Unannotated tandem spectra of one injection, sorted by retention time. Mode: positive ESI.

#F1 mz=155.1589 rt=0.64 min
mass | Relative
91.0539 | 16
92.0601 | 26
113.9634 | 5
121.0978 | 73
131.9740 | 9
155.1588 | 100

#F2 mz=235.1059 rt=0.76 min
mass | Relative
70.0347 | 2
90.9388 | 2
106.0301 | 2
111.0532 | 15
116.0632 | 2
119.0256 | 2
151.0385 | 50
152.0193 | 2
193.1221 | 3
207.0539 | 4
217.1228 | 2
229.9288 | 4
235.1066 | 100

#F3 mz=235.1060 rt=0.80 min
mass | Relative
78.8928 | 2
80.8680 | 2
111.0532 | 16
131.9735 | 2
149.9299 | 1
151.0387 | 50
179.1073 | 3
193.1223 | 3
207.0540 | 3
207.1017 | 2
217.0850 | 2
217.1230 | 3
229.9279 | 4
235.1066 | 100

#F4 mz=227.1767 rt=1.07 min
mass | Relative
68.0856 | 1
90.9766 | 2
95.0854 | 2
100.1116 | 64
117.1382 | 3
209.1644 | 44
216.8909 | 3
227.1749 | 100

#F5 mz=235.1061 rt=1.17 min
mass | Relative
108.1381 | 2
111.0532 | 19
132.8701 | 2
151.0388 | 54
165.1448 | 2
175.1114 | 3
179.1066 | 2
182.8431 | 2
184.7850 | 2
207.0542 | 3
211.9274 | 2
212.0850 | 2
217.0857 | 3
235.1072 | 100

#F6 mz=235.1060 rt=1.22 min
mass | Relative
50.0055 | 2
53.0730 | 2
54.9636 | 2
71.0650 | 2
91.9398 | 1
92.9317 | 2
111.0532 | 18
151.0386 | 50
166.9024 | 2
207.0535 | 5
213.8074 | 2
215.8994 | 2
217.0848 | 2
235.1058 | 100

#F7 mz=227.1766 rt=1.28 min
mass | Relative
90.9758 | 2
100.1116 | 66
117.1377 | 3
185.9868 | 2
209.1644 | 40
216.8900 | 2
227.1749 | 100

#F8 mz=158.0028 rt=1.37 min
mass | Relative
97.0071 | 18
106.9914 | 15
125.0021 | 100
139.9814 | 3
143.0127 | 4
148.0177 | 3
158.0022 | 6

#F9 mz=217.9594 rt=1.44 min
mass | Relative
51.0635 | 25
68.9937 | 31
70.9530 | 29
103.0115 | 28
149.9375 | 29
152.0205 | 28
180.1587 | 32
194.9419 | 77
212.9543 | 35
217.9590 | 100

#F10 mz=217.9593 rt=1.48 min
mass | Relative
74.0130 | 23
85.0339 | 21
90.9179 | 22
95.0226 | 25
116.9315 | 22
194.9413 | 43
217.9598 | 100

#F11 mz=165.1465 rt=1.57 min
mass | Relative
119.0855 | 1
123.0805 | 1
131.0860 | 1
137.0958 | 2
141.9779 | 3
147.0800 | 2
165.1460 | 100

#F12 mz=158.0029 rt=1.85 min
mass | Relative
97.0071 | 22
106.9915 | 15
125.0021 | 100
143.0117 | 3
148.0174 | 3
158.0021 | 8

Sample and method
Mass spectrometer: LTQ Orbitrap Elite
Study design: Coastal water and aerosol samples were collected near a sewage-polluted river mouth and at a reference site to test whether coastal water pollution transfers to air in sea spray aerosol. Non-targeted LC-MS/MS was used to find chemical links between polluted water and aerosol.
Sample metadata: run type: blank
Study: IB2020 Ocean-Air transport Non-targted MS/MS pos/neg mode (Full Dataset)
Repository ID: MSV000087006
